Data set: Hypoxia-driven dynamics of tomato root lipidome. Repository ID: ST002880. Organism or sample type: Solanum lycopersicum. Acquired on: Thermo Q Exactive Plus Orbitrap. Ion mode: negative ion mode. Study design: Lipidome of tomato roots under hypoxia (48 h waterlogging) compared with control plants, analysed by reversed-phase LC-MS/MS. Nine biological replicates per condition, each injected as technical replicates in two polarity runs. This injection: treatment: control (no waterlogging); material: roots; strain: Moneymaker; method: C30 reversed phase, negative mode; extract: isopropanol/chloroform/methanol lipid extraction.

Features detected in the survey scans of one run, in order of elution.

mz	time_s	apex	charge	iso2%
211.846	1804	1.0e5	-	-
112.945	1806	1.9e5	-	-
116.919	1811	2.4e5	-	-
112.980	1811	2.1e5	-	-
196.854	1811	6.9e4	-	-
211.850	1817	3.3e5	-	-
216.848	1820	1.5e5	-	-
182.861	1820	8.3e4	-	-
179.859	1820	7.8e4	-	-
182.856	1821	7.1e4	-	-
134.894	1822	4.2e5	-	-
174.860	1824	1.4e5	-	-
113.022	1825	2.0e5	-	-
112.944	1825	1.5e5	-	-
119.106	1825	1.0e5	-	-
208.848	1828	5.1e5	-	-
214.846	1828	3.1e5	-	-
179.840	1828	1.6e5	-	-
178.858	1828	1.5e5	-	-
176.858	1828	9.9e4	-	-
193.815	1828	9.1e4	-	-
201.801	1830	1.7e5	-	-
139.006	1831	6.5e4	-	-
180.859	1833	2.1e5	-	-
177.859	1833	1.5e5	-	-
181.837	1833	1.3e5	-	-
162.019	1833	9.9e4	-	-
112.945	1834	2.1e5	-	-
241.758	1834	9.2e4	-	-
319.817	1837	1.7e5	-	-
243.755	1837	6.5e4	-	-
214.851	1838	4.0e5	-	-
165.018	1838	8.0e4	-	-
113.023	1840	2.5e5	-	-
121.028	1840	1.7e5	-	-
299.919	1840	1.6e5	-	-
213.847	1840	1.2e5	-	-
112.980	1841	2.3e5	-	-
321.814	1841	1.6e5	-	-
113.024	1843	1.0e5	-	-
134.893	1847	5.4e5	-	-
273.827	1851	2.9e5	-	-
275.824	1851	2.7e5	-	-
138.018	1852	2.0e5	-	-
323.047	1855	6.5e4	-	-
162.838	1858	6.4e4	-	-
113.024	1859	1.4e5	-	-
112.980	1862	2.3e5	-	-
137.034	1862	7.3e4	-	-
212.845	1869	1.1e5	-	-
112.946	1877	1.9e5	-	-
277.821	1877	7.9e4	-	-
134.893	1880	5.2e5	-	-
288.865	1880	4.3e5	-	-
292.868	1880	2.7e5	-	-
232.986	1880	1.4e5	-	-
112.980	1881	2.6e5	-	-
129.018	1881	1.0e5	-	-
101.932	1881	9.0e4	-	-
258.876	1881	8.6e4	-	-
145.922	1892	2.5e5	-	-
113.023	1895	2.3e5	-	-
134.893	1898	4.7e5	-	-
252.877	1898	6.8e4	-	-
112.945	1907	2.2e5	-	-
103.039	1914	2.1e5	-	-
225.061	1918	6.3e4	-	-
113.023	1919	2.5e5	-	-
116.919	1921	3.2e5	-	-
101.932	1921	9.6e4	-	-
112.946	1927	2.1e5	-	-
112.980	1932	2.8e5	-	-
212.845	1932	7.1e4	-	-
160.892	1932	8.7e4	-	-
112.981	1936	2.5e5	-	-
113.024	1942	1.3e5	-	-
134.893	1948	4.8e5	-	-
113.023	1949	2.6e5	-	-
112.980	1949	2.4e5	-	-
368.961	1950	6.7e4	-	-
194.081	1951	1.8e5	-	-
134.893	1953	4.6e5	-	-
113.024	1954	2.1e5	-	-
300.068	1956	1.1e5	-	-
113.023	1958	2.6e5	-	-
112.945	1960	2.4e5	-	-
100.932	1961	5.4e5	-	-
113.022	1962	2.3e5	-	-
138.018	1968	1.8e5	-	-
113.023	1971	2.6e5	-	-
112.980	1972	2.4e5	-	-
134.894	1974	4.2e5	-	-
150.888	1974	7.1e4	-	-
112.980	1979	2.8e5	-	-
103.039	1979	1.9e5	-	-
134.893	1980	4.8e5	-	-
112.945	1985	2.2e5	-	-
188.887	1986	7.4e4	-	-
112.945	1996	2.2e5	-	-
113.023	1999	2.5e5	-	-
134.893	2001	4.4e5	-	-
112.980	2004	2.5e5	-	-
113.024	2005	1.8e5	-	-
113.023	2006	2.4e5	-	-
158.990	2009	1.1e5	-	-
134.893	2011	4.5e5	-	-
112.946	2011	2.4e5	-	-
112.980	2012	2.5e5	-	-
188.887	2012	9.0e4	-	-
113.024	2014	2.0e5	-	-
113.022	2021	2.2e5	-	-
112.981	2023	2.6e5	-	-
112.980	2023	2.5e5	-	-
112.946	2024	2.4e5	-	-
112.987	2033	2.5e5	-	-
113.023	2035	2.6e5	-	-
100.932	2036	5.5e5	-	-
114.988	2038	1.7e5	-	-
134.893	2040	4.4e5	-	-
138.018	2041	1.7e5	-	-
112.945	2043	2.2e5	-	-
134.893	2047	4.4e5	-	-
112.980	2048	2.7e5	-	-
113.022	2049	1.0e5	-	-
113.023	2053	2.9e5	-	-
112.945	2059	2.2e5	-	-
113.022	2059	9.5e4	-	-
145.922	2060	2.4e5	-	-
112.980	2063	2.6e5	-	-
112.946	2066	2.1e5	-	-
113.021	2072	6.7e4	-	-
112.945	2073	2.3e5	-	-
134.894	2076	3.8e5	-	-
112.980	2077	2.7e5	-	-
112.946	2077	1.8e5	-	-
113.024	2078	2.2e5	-	-
134.894	2082	3.1e5	-	-
134.893	2084	4.2e5	-	-
100.932	2085	5.3e5	-	-
113.023	2085	2.7e5	-	-
112.946	2086	1.8e5	-	-
157.050	2086	8.3e4	-	-
112.980	2087	2.3e5	-	-
100.932	2089	5.1e5	-	-
112.980	2094	2.7e5	-	-
134.893	2100	3.9e5	-	-
112.980	2108	2.7e5	-	-
112.945	2109	2.4e5	-	-
113.023	2111	2.9e5	-	-
215.009	2111	7.5e4	-	-
112.988	2113	2.8e5	-	-
112.981	2116	2.7e5	-	-
100.932	2116	5.1e5	-	-
112.980	2116	2.5e5	-	-
112.946	2117	2.2e5	-	-
138.018	2117	1.7e5	-	-
112.989	2117	1.1e5	-	-
100.932	2121	5.3e5	-	-
112.945	2126	2.1e5	-	-
113.023	2127	2.6e5	-	-
113.022	2129	1.8e5	-	-
156.894	2129	1.1e5	-	-
113.024	2136	1.7e5	-	-
112.944	2139	1.8e5	-	-
113.023	2145	2.7e5	-	-
112.980	2146	2.6e5	-	-
112.946	2152	2.3e5	-	-
113.023	2157	2.8e5	-	-
134.893	2158	3.9e5	-	-
188.887	2159	9.6e4	-	-
100.932	2160	5.5e5	-	-
112.980	2161	2.6e5	-	-
112.981	2163	2.4e5	-	-
384.935	2165	5.5e5	-	-
134.893	2167	3.6e5	-	-
112.980	2170	2.4e5	-	-
112.981	2176	2.6e5	-	-
145.922	2176	2.3e5	-	-
113.023	2178	2.8e5	-	-
134.893	2181	3.8e5	-	-
112.945	2181	2.4e5	-	-
112.980	2183	2.6e5	-	-
100.932	2187	5.5e5	-	-
113.023	2188	2.5e5	-	-
113.023	2190	2.4e5	-	-
100.932	2196	5.5e5	-	-
112.980	2196	2.7e5	-	-
100.945	2197	1.4e5	-	-
113.023	2200	2.7e5	-	-
113.023	2204	2.5e5	-	-
112.944	2204	1.9e5	-	-
113.023	2206	2.4e5	-	-
112.945	2210	2.3e5	-	-
100.932	2211	5.0e5	-	-
134.894	2211	3.0e5	-	-
113.022	2212	2.6e5	-	-
112.981	2213	2.2e5	-	-
113.023	2216	2.5e5	-	-
112.980	2217	2.5e5	-	-
158.892	2217	6.4e4	-	-
